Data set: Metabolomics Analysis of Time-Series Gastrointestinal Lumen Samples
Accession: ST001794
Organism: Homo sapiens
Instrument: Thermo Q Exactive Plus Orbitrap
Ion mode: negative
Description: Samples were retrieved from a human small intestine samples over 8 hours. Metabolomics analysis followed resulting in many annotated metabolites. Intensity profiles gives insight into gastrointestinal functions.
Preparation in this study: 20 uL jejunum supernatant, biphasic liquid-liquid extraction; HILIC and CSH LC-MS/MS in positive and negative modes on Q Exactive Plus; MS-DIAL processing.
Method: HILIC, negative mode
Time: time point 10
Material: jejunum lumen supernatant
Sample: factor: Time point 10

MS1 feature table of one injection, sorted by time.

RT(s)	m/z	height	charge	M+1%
3	75.0071	8.4e4	-	-
3	94.9233	2.6e5	-	-
3	134.8928	1.2e5	-	-
3	102.9551	1.1e5	-	-
5	84.0074	2.6e5	1	4
5	61.9867	6.4e5	-	-
5	65.0129	2.9e5	-	-
5	101.9320	2.0e5	-	-
5	119.9452	1.7e5	-	-
5	102.9551	1.1e5	-	-
6	94.9233	2.9e5	-	-
6	134.8929	1.4e5	-	-
6	84.0074	1.7e5	-	-
7	102.9551	1.1e5	-	-
7	132.8661	4.4e5	-	-
8	119.9452	1.5e5	-	-
8	98.9374	9.2e4	-	-
9	132.8661	4.4e5	-	-
9	65.0129	2.1e5	-	-
9	101.9320	2.1e5	-	-
9	94.9233	2.5e5	-	-
9	84.0074	1.8e5	-	-
10	98.9374	9.2e4	-	-
11	61.9867	6.1e5	-	-
11	112.9839	4.8e5	-	-
11	84.0074	1.4e5	-	-
12	132.8661	4.3e5	-	-
12	94.9234	2.6e5	-	-
12	116.9268	4.1e5	-	-
12	65.0129	2.3e5	-	-
13	101.9321	2.1e5	-	-
13	132.8661	4.1e5	-	-
13	65.0129	1.7e5	-	-
14	132.8661	4.1e5	-	-
14	119.9452	1.6e5	-	-
14	84.0074	2.3e5	-	-
14	96.9584	1.5e5	-	-
15	65.0129	2.6e5	-	-
15	134.8929	1.3e5	-	-
15	102.9551	1.1e5	-	-
15	98.9374	8.4e4	-	-
15	94.9234	2.6e5	-	-
17	101.9320	2.0e5	-	-
17	98.9374	8.8e4	-	-
17	75.0071	8.4e4	-	-
18	65.0129	2.4e5	-	-
18	116.9267	4.1e5	-	-
18	94.9233	2.8e5	-	-
18	119.9452	1.6e5	-	-
19	65.0129	2.3e5	-	-
19	132.8661	4.1e5	-	-
19	61.9867	6.2e5	-	-
19	84.0074	2.3e5	-	-
20	85.0027	9.1e4	-	-
21	144.9217	5.5e5	-	-
22	132.8661	4.3e5	-	-
22	134.8929	1.3e5	-	-
22	102.9551	1.1e5	-	-
22	101.9320	2.2e5	-	-
22	98.9374	8.6e4	-	-
23	75.0071	8.9e4	-	-
23	119.9452	1.5e5	-	-
23	116.0238	9.1e4	-	-
24	132.8661	4.1e5	-	-
24	98.9374	8.3e4	-	-
25	96.9584	1.5e5	-	-
25	75.0071	8.4e4	-	-
26	94.9234	2.9e5	-	-
26	134.8929	1.4e5	-	-
27	61.9867	6.1e5	-	-
27	85.0027	9.9e4	-	-
27	101.9320	2.2e5	-	-
27	65.0129	2.4e5	-	-
28	132.8661	4.3e5	-	-
28	75.0071	8.4e4	-	-
31	144.9217	5.6e5	-	-
31	101.9320	2.1e5	-	-
31	119.9452	1.6e5	-	-
31	134.8929	1.3e5	-	-
31	61.9867	6.0e5	-	-
31	112.9839	4.8e5	-	-
31	116.9268	4.3e5	-	-
31	94.9234	3.0e5	-	-
31	102.9551	1.1e5	-	-
32	85.0027	8.7e4	-	-
33	75.0071	9.2e4	-	-
33	101.9320	2.1e5	-	-
34	65.0129	2.6e5	-	-
34	144.9217	5.7e5	-	-
34	132.8661	4.3e5	-	-
34	116.9191	1.4e5	-	-
35	92.9263	4.4e5	-	-
35	134.8928	1.5e5	-	-
35	112.9839	4.8e5	-	-
35	61.9867	6.0e5	-	-
36	65.0129	2.2e5	-	-
36	132.8661	4.0e5	-	-
37	102.9551	1.1e5	-	-
37	84.0074	2.2e5	1	5
37	134.8929	1.5e5	-	-
37	96.9584	1.4e5	-	-
37	119.9452	1.6e5	-	-
39	132.8661	4.0e5	-	-
39	101.9320	2.2e5	-	-
40	102.9551	1.1e5	-	-
40	61.9867	6.3e5	-	-
40	119.9452	1.6e5	-	-
40	98.9375	9.1e4	-	-
41	132.8661	4.0e5	-	-
42	84.0074	1.9e5	-	-
42	75.0071	8.7e4	-	-
43	94.9234	2.6e5	-	-
43	96.9584	1.2e5	-	-
43	132.8661	4.1e5	-	-
44	65.0129	2.3e5	-	-
44	144.9217	5.7e5	-	-
44	65.0130	2.0e5	-	-
44	132.8661	3.8e5	-	-
45	75.0071	8.9e4	-	-
45	101.9320	2.3e5	-	-
45	119.9453	1.7e5	-	-
46	84.0074	1.9e5	-	-
46	94.9234	2.8e5	-	-
46	61.9867	6.1e5	-	-
46	84.0074	1.8e5	-	-
46	102.9551	1.1e5	-	-
46	98.9375	8.9e4	-	-
47	116.9268	4.3e5	-	-
47	134.8929	1.3e5	-	-
47	112.9839	4.9e5	-	-
47	84.0074	2.3e5	-	-
48	132.8661	3.6e5	-	-
48	96.9584	1.6e5	-	-
48	85.0027	9.2e4	-	-
49	61.9867	6.1e5	-	-
49	141.0190	1.4e5	-	-
49	89.0227	5.4e5	-	-
49	84.0074	2.0e5	-	-
49	118.0029	1.1e5	-	-
49	132.8661	3.7e5	-	-
50	94.9234	2.7e5	-	-
50	298.9416	1.3e5	-	-
50	109.9979	9.9e4	-	-
50	90.0081	5.2e5	1	4
50	116.0237	2.1e5	1	7
50	132.8661	3.8e5	-	-
50	102.9551	1.0e5	-	-
50	98.9375	8.6e4	-	-
51	140.9844	1.1e5	-	-
51	87.0018	3.1e5	-	-
52	98.9474	5.3e5	-	-
52	100.9444	1.4e5	-	-
52	489.2757	3.3e5	1	29
52	96.9584	8.3e4	-	-
53	132.0186	1.2e5	1	8
53	254.9957	1.1e5	-	-
53	287.0219	1.1e5	1	11
53	132.8661	3.8e5	-	-
53	119.9453	1.3e5	-	-
54	297.0061	4.9e5	1	13
54	208.9747	2.7e5	1	5
54	89.0227	4.9e5	-	-
54	112.9839	4.2e5	-	-
54	203.0005	3.8e5	1	8
54	230.9956	2.8e5	1	11
54	206.9954	2.1e5	-	-
54	271.0271	1.8e5	1	10
54	92.9263	3.0e5	-	-
54	301.9967	2.6e5	1	12
54	192.9797	2.1e5	1	6
54	193.0488	1.2e5	1	11
55	94.0030	5.3e5	-	-
55	132.8661	3.4e5	-	-
56	98.9541	2.4e5	-	-
56	94.0030	2.2e5	-	-
56	455.0636	1.8e5	1	23
56	244.0273	1.2e5	1	7
56	144.9217	5.4e5	-	-
56	213.9801	9.7e4	-	-
56	202.9641	8.7e4	-	-
56	217.0162	3.1e5	1	7
56	218.9955	2.7e5	1	8
57	297.0061	3.8e5	1	14
57	215.0005	2.0e5	1	8
58	437.0528	4.3e5	1	21
58	329.0323	2.1e5	1	13
58	163.0381	1.1e5	-	-
58	261.0062	5.5e5	1	9
58	275.0219	4.4e5	1	10
58	206.9954	4.1e5	-	-
58	93.0077	3.6e5	-	-
58	323.0216	1.4e5	1	16
59	297.0424	5.0e5	1	14
59	215.9959	2.4e5	-	-
59	399.0737	1.0e5	1	21
59	306.9905	4.1e5	1	11
59	357.0271	1.6e5	1	18
59	285.0062	6.8e5	1	12
59	259.0270	3.0e5	1	9
59	309.0425	3.0e5	1	16
59	218.0114	1.6e5	-	-
60	228.9799	1.7e5	-	-
60	271.9860	1.4e5	-	-
60	125.0226	1.3e5	-	-
60	257.0114	4.2e5	1	12
60	109.0277	2.5e5	-	-
60	200.9849	8.3e4	-	-
60	194.9589	4.0e5	-	-
60	65.0129	3.6e5	-	-
60	163.0245	2.0e5	-	-
60	393.0634	1.7e5	1	18
60	437.0165	1.6e5	-	-
61	350.0688	2.9e5	1	17
61	380.1165	9.6e4	1	22
61	115.9190	6.8e5	-	-
61	111.0434	9.2e4	-	-
62	65.9969	2.2e5	-	-
62	265.0706	1.9e5	-	-
62	264.1593	9.0e4	-	-
62	289.0011	4.2e5	1	11
62	151.0382	3.9e5	1	11
62	91.0284	3.3e5	-	-
62	104.0237	2.0e5	-	-
62	178.9640	1.7e5	-	-
62	232.9749	1.4e5	-	-
62	310.9855	1.2e5	-	-
62	229.9752	1.2e5	1	26
62	130.0394	1.1e5	-	-
62	350.0324	9.7e4	-	-
62	272.9520	9.2e4	-	-
62	203.0695	8.7e4	-	-
62	67.7473	8.4e4	-	-
62	144.9217	5.4e5	-	-
62	303.0166	4.9e5	1	10
62	112.9839	4.9e5	-	-
62	191.0333	3.8e5	-	-
62	351.0165	3.7e5	-	-
62	299.0217	3.4e5	1	16
62	230.0115	3.3e5	1	15
62	381.1722	2.9e5	1	26
62	585.2688	2.6e5	1	33
62	239.1276	2.4e5	-	-
62	160.9338	2.3e5	-	-
62	337.0009	2.1e5	-	-
62	313.0374	1.7e5	-	-
62	311.0218	1.6e5	-	-
62	334.0014	1.6e5	-	-
62	107.0234	1.5e5	-	-
62	368.0793	1.3e5	-	-
62	239.0585	1.3e5	-	-
62	484.1262	1.3e5	-	-
62	222.9904	1.3e5	-	-
62	164.0449	1.1e5	-	-
62	301.0374	1.1e5	-	-
62	605.2363	1.0e5	-	-
62	316.9960	9.8e4	-	-
62	395.0425	9.4e4	-	-
62	323.0216	9.0e4	-	-
62	159.9375	8.6e4	-	-
62	305.2474	8.5e4	-	-
62	392.1157	8.4e4	-	-
62	411.0371	8.4e4	-	-
62	339.0530	8.3e4	-	-
63	240.9799	6.9e5	-	-
63	187.9403	5.5e5	-	-
63	132.8661	4.6e5	-	-
63	311.1674	4.3e5	1	18
63	301.2159	4.3e5	1	21
63	325.1828	3.9e5	1	22
63	246.9905	3.6e5	-	-
63	101.9320	2.7e5	-	-
63	278.0117	2.4e5	-	-
63	336.0169	2.3e5	-	-
63	329.0322	2.1e5	1	16
63	165.0176	2.1e5	-	-
63	191.0546	2.1e5	-	-
63	96.9584	2.1e5	-	-
63	265.1468	2.0e5	-	-
63	268.0273	1.9e5	-	-
63	201.0212	1.8e5	-	-
63	297.1515	1.7e5	-	-
63	364.9956	1.6e5	-	-
63	232.9297	1.6e5	1	23
63	366.0635	1.5e5	-	-
63	191.0182	1.5e5	-	-
63	313.0011	1.4e5	-	-
63	349.0372	1.3e5	-	-
63	133.0125	1.3e5	-	-
63	275.0219	1.2e5	-	-
63	233.0109	1.1e5	-	-
63	421.2249	1.1e5	-	-
63	341.0323	1.0e5	-	-
63	229.9359	1.0e5	-	-
63	342.0268	8.7e4	-	-
63	116.9268	6.5e5	-	-
63	215.0005	6.0e5	1	8
63	325.0374	4.6e5	1	12
63	269.0114	4.2e5	1	11
63	279.2317	3.5e5	1	16
63	331.0478	2.4e5	-	-
63	324.2164	1.5e5	-	-
63	223.1327	1.1e5	-	-
63	439.0686	1.1e5	-	-
63	355.1567	1.0e5	-	-
63	255.2317	1.0e5	-	-
63	241.0163	9.5e4	-	-
63	339.1982	9.0e4	-	-
63	121.0390	8.3e4	-	-
64	274.9857	4.6e5	-	-
64	457.0428	4.0e5	1	21
64	401.2891	3.6e5	1	26
64	254.0117	2.7e5	-	-
64	389.2448	2.4e5	-	-
64	221.9015	2.0e5	-	-
64	254.9957	1.9e5	-	-
64	364.0482	1.8e5	-	-
64	381.0270	1.6e5	1	21
64	319.0477	1.5e5	-	-
64	300.0169	1.3e5	-	-
64	354.1004	1.1e5	-	-
64	367.2109	1.1e5	-	-
64	277.0011	2.8e5	-	-
64	234.0581	1.2e5	-	-
64	321.2091	1.1e5	-	-
64	272.1278	9.9e4	-	-
64	88.0208	9.1e4	-	-
64	163.0383	8.4e4	-	-
65	144.9217	5.4e5	-	-
65	224.9697	1.9e5	-	-
65	66.0081	1.5e5	-	-
65	229.0163	5.3e5	-	-
65	345.1077	4.8e5	1	18
65	401.0894	4.0e5	1	21
65	134.8929	2.7e5	-	-
65	293.2110	1.6e5	1	17
65	245.0920	1.3e5	-	-
65	328.1051	1.2e5	-	-
65	227.0006	1.1e5	-	-
65	127.0382	1.1e5	-	-
65	135.9693	1.0e5	-	-
66	293.1780	4.7e5	1	13
66	136.0386	3.4e5	-	-
66	228.9799	1.7e5	-	-
66	309.2060	1.6e5	-	-
66	283.1077	1.5e5	-	-
66	136.8899	9.8e4	-	-
66	438.1574	9.0e4	-	-
66	211.0961	2.7e5	-	-
66	215.9958	2.6e5	-	-
66	239.0912	2.1e5	-	-
66	192.0650	2.0e5	-	-
66	376.1132	1.7e5	-	-
66	133.0516	1.2e5	-	-
66	317.0322	1.1e5	-	-
66	379.0113	1.1e5	-	-
66	132.0437	9.9e4	-	-
66	244.0967	9.1e4	-	-
66	315.1340	8.6e4	-	-
67	287.1025	6.9e5	1	13
67	243.1126	5.0e5	1	15
67	349.0945	4.4e5	1	18
67	285.1232	3.7e5	1	20
67	392.1084	3.4e5	1	19
67	229.0969	3.2e5	-	-
67	301.1180	3.1e5	1	20
67	61.9867	3.1e5	-	-
67	204.0651	3.0e5	1	16
67	242.0116	2.8e5	-	-
67	267.1127	2.7e5	1	14
67	269.0114	2.6e5	1	15
67	82.2778	2.6e5	-	-
67	78.2791	2.4e5	-	-
67	160.0387	1.8e5	-	-
67	289.0375	1.5e5	-	-
67	331.0114	1.5e5	-	-
67	369.0268	1.4e5	-	-
67	82.2794	1.3e5	-	-
67	78.2806	1.2e5	-	-
67	425.0170	1.2e5	-	-
67	122.0594	1.1e5	-	-
67	257.0920	1.1e5	-	-
67	169.0126	1.1e5	-	-
67	135.0672	1.1e5	-	-
67	203.0811	1.0e5	-	-
67	239.1176	1.0e5	-	-
67	373.1187	1.0e5	-	-
67	177.0653	1.0e5	-	-
67	83.0486	9.8e4	-	-
67	189.0654	8.5e4	-	-
67	83.0121	8.3e4	-	-
67	295.2265	4.1e5	1	20
67	297.2421	3.4e5	1	18
67	153.0176	3.3e5	-	-
67	627.2072	2.0e5	1	39
67	68.0125	1.1e5	-	-
67	197.0593	1.0e5	-	-
67	288.0865	9.7e4	-	-
67	295.1536	9.5e4	-	-
67	359.1232	9.2e4	-	-
68	289.0011	6.3e5	1	13
